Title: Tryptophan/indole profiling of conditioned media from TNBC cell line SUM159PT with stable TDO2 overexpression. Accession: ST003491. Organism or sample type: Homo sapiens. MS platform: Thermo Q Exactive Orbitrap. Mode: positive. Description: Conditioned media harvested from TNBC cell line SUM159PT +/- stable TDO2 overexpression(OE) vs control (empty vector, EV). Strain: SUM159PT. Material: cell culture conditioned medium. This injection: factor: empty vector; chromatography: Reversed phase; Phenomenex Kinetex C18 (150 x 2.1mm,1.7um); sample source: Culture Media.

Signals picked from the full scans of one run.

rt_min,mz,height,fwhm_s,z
1.84,235.154,3.7e4,1,-
1.84,145.985,3.0e4,4,-
1.84,184.169,2.8e4,2,-
1.84,316.248,2.5e4,1,-
1.84,243.159,2.3e4,6,-
1.84,286.310,2.0e4,2,-
1.85,207.101,1.6e5,2,-
1.85,225.112,2.0e5,2,-
1.85,207.159,9.4e4,4,-
1.85,156.081,3.0e4,1,-
1.86,149.060,6.0e5,2,1
1.86,84.057,5.9e5,13,-
1.86,98.984,4.8e5,2,-
1.86,140.011,3.3e5,2,-
1.86,101.071,2.8e5,12,-
1.86,155.047,2.8e5,1,-
1.86,205.060,1.8e5,1,-
1.86,211.096,1.6e5,1,-
1.86,153.127,1.0e5,2,-
1.86,127.015,9.6e4,1,-
1.86,361.200,9.3e4,2,-
1.86,292.124,8.8e4,1,-
1.86,270.611,8.4e4,1,-
1.86,186.221,8.4e4,2,-
1.86,303.120,7.7e4,2,-
1.86,242.175,7.7e4,2,-
1.86,211.169,7.5e4,2,-
1.86,130.533,7.2e4,10,-
1.86,228.120,6.0e4,1,-
1.86,311.146,5.9e4,2,-
1.86,105.033,5.6e4,2,-
1.86,226.216,5.3e4,4,-
1.86,349.258,5.0e4,2,-
1.86,251.163,4.8e4,4,-
1.86,401.216,4.3e4,2,-
1.86,329.193,4.1e4,1,-
1.86,179.064,3.9e4,2,-
1.86,130.123,3.9e4,3,-
1.86,441.209,3.7e4,1,-
1.86,318.279,3.2e4,3,-
1.86,343.266,2.8e4,6,-
1.86,272.185,2.7e4,4,-
1.86,314.195,2.6e4,4,-
1.86,84.508,2.6e4,2,-
1.86,237.148,2.4e4,5,-
1.86,69.994,2.3e4,3,-
1.86,324.237,2.3e4,2,-
1.86,293.173,2.2e4,3,-
1.86,119.085,1.9e4,6,-
1.86,88.112,1.6e4,6,-
1.87,216.195,1.5e5,2,-
1.87,351.215,1.8e4,4,-
1.88,129.127,2.1e5,2,-
1.88,200.164,1.9e5,2,-
1.88,95.060,9.5e4,11,-
1.88,222.146,5.8e4,1,-
1.88,111.117,5.4e4,1,-
1.88,455.224,3.3e4,2,-
1.88,433.243,3.2e4,2,-
1.88,129.091,2.7e4,5,-
1.88,299.269,2.0e4,3,-
1.88,245.211,1.9e4,4,-
1.88,110.016,1.7e4,2,-
1.88,201.148,1.6e4,2,-
1.88,251.125,1.5e4,2,-
1.88,277.200,1.2e4,5,-
1.88,266.172,3.7e5,2,1
1.88,301.284,2.9e5,2,1
1.88,415.232,7.1e4,1,-
1.88,384.295,4.9e4,2,-
1.88,450.269,4.3e4,1,-
1.88,367.269,4.3e4,2,-
1.88,327.179,3.5e4,2,-
1.88,389.250,3.4e4,2,-
1.88,390.248,2.7e4,2,-
1.88,111.024,2.6e4,1,-
1.88,163.148,2.5e4,4,-
1.88,271.274,2.1e4,1,-
1.88,181.158,1.8e4,2,-
1.88,91.054,1.7e4,6,-
1.88,286.201,1.5e4,4,-
1.88,107.085,1.5e4,2,-
1.88,80.948,1.3e4,6,-
1.88,265.179,1.1e4,4,-
1.89,230.247,4.1e5,2,-
1.89,171.149,3.0e5,2,1
1.89,285.289,9.5e4,2,-
1.89,289.248,9.4e4,2,-
1.89,198.185,7.9e4,2,-
1.89,255.206,6.7e4,2,-
1.89,152.016,6.6e4,2,-
1.89,206.190,5.2e4,4,-
1.89,180.174,4.3e4,1,-
1.89,316.284,3.7e4,1,-
1.89,367.172,3.7e4,3,-
1.89,84.507,2.1e4,4,-
1.89,84.619,1.2e4,3,-
1.89,281.174,1.2e4,4,-
1.89,309.205,9.8e3,3,-
1.89,105.042,1.9e5,9,-
1.89,151.112,7.9e4,2,-
1.89,290.268,7.6e4,2,-
1.89,186.221,4.6e4,1,-
1.89,239.127,3.2e4,2,-
1.89,356.066,2.9e4,5,-
1.89,854.494,2.4e4,8,-
1.89,118.050,1.8e4,4,-
1.89,267.158,1.7e4,2,-
1.89,117.070,1.5e4,1,-
1.89,325.937,1.4e4,4,-
1.89,570.282,1.2e4,3,-
1.89,807.500,8.7e3,4,-
1.90,272.258,9.5e4,2,-
1.90,789.618,5.3e4,8,-
1.90,293.195,5.0e4,2,-
1.90,288.289,4.3e4,2,-
1.90,830.495,4.1e4,6,-
1.90,315.178,3.9e4,2,-
1.90,288.253,3.8e4,2,-
1.90,87.398,2.8e4,5,-
1.90,184.073,2.6e4,7,-
1.90,223.144,2.5e4,2,-
1.90,310.222,2.4e4,2,-
1.90,185.153,1.7e4,4,-
1.90,149.132,1.7e4,3,-
1.90,220.206,1.7e4,2,-
1.90,152.047,1.5e4,4,-
1.90,133.063,1.5e4,3,-
1.90,407.755,1.4e4,4,-
1.90,257.174,1.4e4,3,-
1.90,300.216,1.2e4,3,-
1.90,113.096,1.1e4,4,-
1.90,322.258,1.0e4,3,-
1.91,239.117,1.4e5,3,1
1.91,343.285,5.0e4,6,-
1.91,718.537,2.3e4,5,-
1.91,731.605,1.5e4,3,-
1.91,225.184,1.2e4,4,-
1.91,177.148,1.3e4,2,-
1.92,257.057,8.7e4,2,-
1.92,302.115,8.2e4,2,-
1.92,200.237,4.7e4,2,-
1.92,191.128,3.0e4,2,-
1.92,352.291,2.7e4,3,2
1.92,242.284,2.5e4,3,-
1.92,298.201,1.9e4,3,-
1.92,197.165,1.8e4,3,-
1.92,191.104,1.6e4,2,-
1.92,855.498,1.5e4,5,-
1.92,780.552,1.5e4,5,-
1.92,809.652,1.5e4,5,-
1.92,784.511,1.4e4,3,-
1.92,294.227,1.4e4,3,-
1.92,87.510,1.2e4,3,-
1.92,404.264,1.1e4,3,-
1.92,237.184,1.0e4,3,-
1.92,546.281,9.6e3,3,-
1.93,214.180,3.1e5,2,1
1.93,732.553,2.5e5,5,1
1.93,423.288,2.5e5,2,1
1.93,832.511,2.5e5,9,1
1.93,703.574,2.3e5,5,1
1.93,856.511,2.3e5,9,1
1.93,355.063,1.5e5,5,-
1.93,706.537,1.2e5,5,1
1.93,808.512,1.1e5,9,1
1.93,214.252,1.1e5,2,-
1.93,758.569,1.1e5,6,1
1.93,240.232,8.5e4,2,-
1.93,811.668,6.4e4,5,1
1.93,213.109,5.2e4,2,-
1.93,813.682,5.1e4,6,1
1.93,756.552,4.8e4,5,1
1.93,236.162,4.2e4,2,-
1.93,744.552,4.0e4,5,1
1.93,197.153,4.0e4,4,-
1.93,227.200,4.0e4,4,-
1.93,84.508,4.0e4,3,-
1.93,812.615,3.8e4,7,1
1.93,254.247,3.7e4,3,-
1.93,259.237,3.5e4,2,-
1.93,808.581,3.5e4,8,-
1.93,215.164,3.0e4,2,-
1.93,810.599,2.9e4,6,1
1.93,442.337,2.8e4,1,-
1.93,141.127,2.8e4,6,-
1.93,81.617,2.8e4,5,-
1.93,746.604,2.8e4,4,1
1.93,330.227,2.7e4,7,-
1.93,343.787,2.5e4,4,-
1.93,730.537,2.3e4,5,1
1.93,783.570,2.1e4,5,-
1.93,785.652,2.1e4,3,-
1.93,768.553,2.1e4,5,-
1.93,790.621,2.1e4,3,-
1.93,179.143,2.0e4,2,-
1.93,831.499,2.0e4,5,-
1.93,774.599,1.9e4,2,-
1.93,806.496,1.8e4,5,-
1.93,84.619,1.8e4,2,-
